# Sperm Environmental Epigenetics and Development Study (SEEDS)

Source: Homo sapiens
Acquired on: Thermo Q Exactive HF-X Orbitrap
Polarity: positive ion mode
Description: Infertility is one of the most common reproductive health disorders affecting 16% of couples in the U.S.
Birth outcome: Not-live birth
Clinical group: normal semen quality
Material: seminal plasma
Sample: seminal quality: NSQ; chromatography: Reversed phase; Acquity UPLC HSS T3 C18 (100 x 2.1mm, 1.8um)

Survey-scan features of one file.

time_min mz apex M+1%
9.52 187.112 1.0e7 -
9.52 185.132 9.7e6 -
9.52 217.122 9.5e6 -
9.52 161.096 9.4e6 -
9.52 149.096 9.2e6 -
9.52 233.117 9.0e6 -
9.52 159.117 8.7e6 14
9.52 171.117 8.5e6 -
9.52 143.086 8.5e6 -
9.52 215.107 8.3e6 -
9.52 117.070 8.2e6 -
9.52 251.179 8.1e6 -
9.52 227.179 8.1e6 -
9.52 245.190 8.1e6 -
9.52 253.158 7.9e6 -
9.52 169.101 7.6e6 -
9.52 83.300 7.6e6 -
9.52 97.801 7.2e6 -
9.52 307.190 7.1e6 -
9.52 191.107 7.1e6 -
9.52 407.182 7.0e6 -
9.52 128.062 6.9e6 -
9.52 404.128 6.9e6 -
9.52 119.086 6.9e6 -
9.52 219.138 6.8e6 -
9.52 167.107 6.8e6 -
9.52 237.164 6.8e6 -
9.52 157.101 6.7e6 -
9.52 199.112 6.1e6 -
9.52 175.112 6.1e6 -
9.52 185.096 6.0e6 -
9.52 405.136 6.0e6 22
9.52 413.191 5.9e6 21
9.52 147.080 5.9e6 -
9.52 305.211 5.8e6 -
9.52 205.122 5.8e6 -
9.52 81.070 5.5e6 -
9.52 133.101 5.3e6 -
9.52 94.041 5.0e6 -
9.52 229.122 5.0e6 -
9.52 141.070 4.9e6 -
9.52 145.065 4.9e6 -
9.52 425.146 4.9e6 24
9.52 189.127 4.8e6 -
9.52 107.049 4.7e6 -
9.52 249.148 4.7e6 -
9.52 121.101 4.7e6 -
9.52 207.138 4.5e6 -
9.52 107.086 4.5e6 -
9.52 163.112 4.3e6 -
9.52 135.080 4.3e6 -
9.52 233.153 4.1e6 -
9.52 133.065 4.1e6 -
9.52 121.065 4.1e6 -
9.52 115.054 4.0e6 -
9.52 181.101 3.8e6 -
9.52 235.133 3.6e6 -
9.52 197.132 3.5e6 -
9.52 161.132 3.5e6 -
9.52 203.143 3.4e6 -
9.52 179.106 3.3e6 -
9.52 221.117 3.0e6 -
9.52 215.143 2.9e6 -
9.52 257.153 2.8e6 -
9.52 181.122 2.7e6 -
9.52 247.133 2.7e6 -
9.52 251.127 2.6e6 -
9.52 221.153 2.5e6 -
9.52 135.117 2.2e6 -
9.52 395.181 2.1e6 -
9.52 193.122 2.0e6 -
9.52 464.150 2.0e6 -
9.52 153.070 1.9e6 -
9.52 422.138 1.8e6 -
9.52 436.154 1.8e6 -
9.52 422.149 1.8e6 -
9.52 95.049 1.7e6 -
9.52 811.410 1.7e6 150
9.52 365.231 1.6e6 -
9.52 137.096 1.6e6 -
9.52 111.080 1.5e6 -
9.52 452.300 1.5e6 -
9.52 151.075 1.4e6 -
9.52 163.075 1.3e6 -
9.52 811.159 1.0e6 -
9.52 486.282 9.0e5 -
9.52 229.159 8.2e5 -
9.52 135.044 8.0e5 -
9.54 91.054 1.7e7 -
9.54 395.240 1.1e7 -
9.54 105.070 1.1e7 -
9.54 155.086 6.3e6 -
9.54 183.117 5.9e6 -
9.54 159.080 5.3e6 -
9.54 147.117 4.6e6 -
9.54 109.065 4.3e6 -
9.54 173.132 4.1e6 -
9.54 123.080 3.6e6 -
9.54 93.070 3.1e6 -
9.54 199.148 2.2e6 -
9.54 245.153 2.0e6 -
9.54 187.148 2.0e6 -
9.54 116.062 1.6e6 -
9.54 142.078 1.6e6 -
9.54 303.196 1.4e6 -
9.54 177.127 1.3e6 -
9.54 153.091 1.2e6 -
9.56 812.164 1.3e6 -
9.56 516.296 1.2e6 -
9.58 275.200 1.0e7 -
9.58 424.151 4.1e6 -
9.58 85.065 1.2e6 -
9.60 134.118 1.2e7 -
9.60 289.216 1.1e7 -
9.60 425.162 1.0e7 -
9.60 271.205 6.0e6 -
9.60 415.206 5.5e6 -
9.60 281.190 5.0e6 -
9.60 427.162 4.2e6 -
9.60 461.214 4.1e6 29
9.60 165.089 1.3e6 -
9.63 378.264 1.6e7 21
9.63 371.183 1.3e7 20
9.63 349.201 7.3e6 23
9.65 163.977 2.4e7 2
9.65 118.123 2.4e7 -
9.65 118.979 2.0e7 -
9.65 120.979 1.1e7 -
9.65 134.996 7.9e6 -
9.65 136.990 5.8e6 -
9.65 162.989 3.6e6 -
9.65 205.988 3.5e6 -
9.65 150.969 2.5e6 -
9.65 103.007 2.3e6 -
9.65 141.050 2.2e6 -
9.65 174.032 8.8e5 -
9.65 174.976 8.4e5 -
9.65 90.977 7.6e5 -
9.65 177.018 7.6e5 -
9.67 133.035 4.6e6 -
9.67 154.956 2.7e6 -
9.67 484.327 2.7e6 -
9.67 83.022 1.3e6 -
9.67 158.964 9.2e5 -
9.67 167.988 7.6e5 -
9.70 196.003 2.2e7 -
9.70 151.005 1.7e7 -
9.70 182.024 8.4e6 5
9.70 181.038 6.8e6 5
9.70 177.007 4.0e6 -
9.70 403.211 2.7e6 -
9.70 192.979 2.3e6 -
9.70 155.107 1.9e6 -
9.70 168.008 1.6e6 -
9.70 237.110 1.3e6 -
9.70 135.033 1.3e6 -
9.70 88.991 9.1e5 -
9.73 421.222 3.8e6 29
9.73 461.214 3.4e6 -
9.73 463.316 3.1e6 -
9.73 498.285 2.8e6 -
9.73 385.201 1.1e6 -
9.73 863.631 1.0e6 84
9.75 465.332 1.9e6 -
9.77 409.189 2.1e7 21
9.77 255.174 1.2e7 -
9.77 263.200 9.7e6 19
9.77 91.054 6.6e6 -
9.77 415.206 6.6e6 -
9.77 219.138 6.5e6 -
9.77 131.086 6.3e6 -
9.77 291.195 6.2e6 -
9.77 205.122 6.2e6 -
9.77 81.070 6.1e6 -
9.77 425.162 5.7e6 -
9.77 187.112 5.5e6 -
9.77 259.169 5.5e6 -
9.77 129.070 5.4e6 -
9.77 334.122 5.4e6 22
9.77 95.086 5.2e6 -
9.77 171.117 5.1e6 -
9.77 217.122 4.8e6 -
9.77 145.101 4.7e6 -
9.77 203.107 4.7e6 -
9.77 261.185 4.5e6 -
9.77 157.101 4.3e6 -
9.77 407.151 4.3e6 -
9.77 105.070 4.3e6 -
9.77 117.070 3.7e6 -
9.77 201.127 3.7e6 -
9.77 98.304 3.6e6 -
9.77 143.086 3.2e6 -
9.77 185.096 3.1e6 -
9.77 169.101 3.1e6 -
9.77 185.132 3.0e6 -
9.77 199.112 2.9e6 -
9.77 159.117 2.8e6 -
9.77 215.143 2.8e6 -
9.77 155.086 2.7e6 -
9.77 128.062 2.6e6 -
9.77 183.117 2.4e6 -
9.77 119.086 2.4e6 -
9.77 257.153 2.3e6 -
9.77 175.112 2.3e6 -
9.77 133.101 2.2e6 -
9.77 271.169 2.2e6 -
9.77 121.101 2.1e6 -
9.77 245.190 2.0e6 -
9.77 231.138 2.0e6 -
9.77 161.096 1.9e6 -
9.77 375.214 1.9e6 -
9.77 221.154 1.9e6 -
9.77 141.070 1.9e6 -
9.77 173.096 1.8e6 -
9.77 191.106 1.8e6 -
9.77 193.122 1.8e6 -
9.77 213.127 1.7e6 -
9.77 243.174 1.6e6 -
9.77 109.065 1.6e6 -
9.77 181.122 1.6e6 -
9.77 107.086 1.5e6 -
9.77 93.070 1.5e6 -
9.77 149.096 1.4e6 -
9.77 235.132 1.4e6 -
9.77 287.200 1.4e6 -
9.77 237.148 1.4e6 -
9.77 183.099 1.3e6 -
9.77 167.106 1.2e6 -
9.77 221.117 1.2e6 -
9.77 189.091 1.1e6 -
9.77 135.117 1.1e6 -
9.77 135.080 9.0e5 -
9.79 333.206 2.4e7 22
9.79 315.195 2.0e7 20
9.79 297.185 1.0e7 20
9.79 488.298 7.6e6 26
9.79 486.283 4.9e6 -
9.79 209.115 2.6e6 -
9.79 423.146 1.8e6 -
9.79 864.032 1.7e6 -
9.79 279.174 1.6e6 -
9.79 863.832 1.5e6 -
9.79 289.180 1.2e6 -
9.79 408.177 1.2e6 -
9.79 269.190 1.1e6 -
9.79 864.435 1.0e6 -
9.79 425.147 9.4e5 -
9.82 238.141 3.8e6 -
9.82 371.183 2.9e6 -
9.82 864.233 1.5e6 -
9.82 197.006 9.8e5 -
9.82 223.094 9.7e5 -
9.82 233.070 7.7e5 -
9.84 166.985 2.4e7 -
9.84 132.958 1.5e7 -
9.84 163.988 6.8e6 -
9.84 156.953 8.4e5 -
9.87 155.030 3.8e6 -
9.89 380.279 7.5e6 -
9.89 129.030 4.7e6 -
9.89 199.011 4.0e6 -
9.89 516.296 2.4e6 -
9.91 486.283 7.5e6 -
9.94 424.154 2.7e6 -
9.94 237.148 8.6e5 -
9.94 167.107 7.5e5 -
9.96 145.101 1.7e7 -
9.96 257.190 1.6e7 22
9.96 105.070 1.5e7 -
9.96 265.216 1.5e7 16
9.96 259.169 1.4e7 18
9.96 147.117 1.4e7 -
9.96 131.086 1.4e7 -
9.96 201.127 1.4e7 -
9.96 159.117 1.3e7 11
9.96 219.138 1.2e7 13
9.96 175.112 1.1e7 -
9.96 425.162 1.1e7 -
9.96 331.226 1.1e7 -
9.96 245.190 1.1e7 -
9.96 257.153 1.1e7 -
9.96 121.101 1.0e7 -
9.96 117.070 9.9e6 -
9.96 163.112 9.1e6 -
9.96 143.086 9.1e6 -
9.96 98.304 9.0e6 -
9.96 119.086 8.9e6 -
9.96 171.117 8.6e6 -
9.96 95.086 8.6e6 -
9.96 217.122 8.5e6 -
9.96 233.153 8.4e6 -
9.96 235.133 8.1e6 -
9.96 189.127 8.0e6 -
9.96 129.070 7.8e6 -
9.96 275.164 7.8e6 -
9.96 157.101 7.7e6 -
9.96 107.049 7.6e6 -
9.96 221.154 7.3e6 -
9.96 205.122 7.3e6 -
9.96 407.152 7.1e6 20
9.96 406.144 7.0e6 -
9.96 187.112 6.8e6 -
9.96 94.041 6.5e6 -
9.96 107.086 6.5e6 -
9.96 88.306 6.5e6 -
9.96 83.804 6.4e6 -
9.96 309.206 6.1e6 -
9.96 185.132 6.0e6 -
9.96 427.162 6.0e6 24
9.96 253.195 6.0e6 -
9.96 191.107 5.9e6 -
9.96 98.305 5.8e6 -
9.96 128.062 5.8e6 -
9.96 409.198 5.8e6 -
9.96 133.101 5.7e6 -
9.96 207.138 5.7e6 -
9.96 183.117 5.7e6 -
9.96 93.070 5.5e6 -
9.96 173.132 5.2e6 -
9.96 367.248 5.2e6 -
9.96 255.174 5.1e6 -
9.96 115.054 4.8e6 -
9.96 109.065 4.8e6 -
9.96 415.206 4.8e6 -
9.96 147.080 4.6e6 -
9.96 247.205 4.6e6 -
9.96 203.143 4.5e6 -
9.96 293.211 4.5e6 -
9.96 81.070 4.4e6 -
9.96 121.065 4.2e6 -
9.96 135.117 4.1e6 -
9.96 141.070 4.1e6 -
9.96 155.086 4.1e6 -
9.96 145.065 4.0e6 -
9.96 109.101 3.9e6 -
9.96 193.122 3.8e6 -
9.96 133.065 3.7e6 -
9.96 287.200 3.6e6 -
9.96 169.101 3.6e6 -
9.96 161.096 3.6e6 -
9.96 227.179 3.6e6 -
9.96 197.132 3.5e6 -
9.96 239.179 3.4e6 -
9.96 159.080 3.3e6 -
9.96 199.112 3.3e6 -
9.96 215.143 3.2e6 -
9.96 173.096 3.2e6 -
9.96 177.127 3.0e6 -
9.96 199.148 2.9e6 -
9.96 187.148 2.9e6 -
9.96 241.158 2.8e6 -
9.96 397.196 2.7e6 -
9.96 229.159 2.6e6 -
9.96 85.065 2.5e6 -
9.96 231.138 2.5e6 -
9.96 243.138 2.4e6 -
9.96 149.096 2.2e6 -
9.96 165.127 2.2e6 -
9.96 388.133 2.2e6 -
9.96 175.148 2.1e6 -
9.96 116.062 2.1e6 -
9.96 302.232 2.1e6 -
9.96 95.049 2.0e6 -
9.96 161.132 2.0e6 -
9.96 195.138 2.0e6 -
9.96 111.080 2.0e6 -
9.96 424.165 1.9e6 -
9.96 123.080 1.9e6 -
9.96 181.101 1.8e6 -
9.96 391.179 1.7e6 -
9.96 142.078 1.5e6 -
9.96 153.091 1.5e6 -
9.96 217.159 1.5e6 -
9.96 213.127 1.4e6 -
9.96 123.117 1.4e6 -
9.96 151.112 1.3e6 -
9.96 423.167 1.3e6 -
9.96 125.096 1.1e6 -
9.96 181.122 1.0e6 -
9.96 97.065 1.0e6 -
9.96 223.132 1.0e6 -
9.98 200.164 3.8e6 -
9.98 254.172 2.4e6 -
10.00 488.298 3.2e6 -
10.00 429.176 1.8e6 -
10.00 222.146 1.5e6 -
10.00 409.219 7.8e5 -
10.01 490.291 1.9e7 -
10.01 283.205 1.5e7 -
10.01 411.205 1.4e7 -
10.01 261.185 8.4e6 -
10.01 802.670 2.9e6 -
10.01 803.171 1.3e6 -
10.01 802.419 1.3e6 -
10.01 421.222 1.1e6 -
10.01 115.075 1.0e6 -
10.04 151.005 1.7e7 -
10.04 378.264 4.1e6 -
10.04 195.099 2.9e6 -
10.04 176.985 1.0e6 -
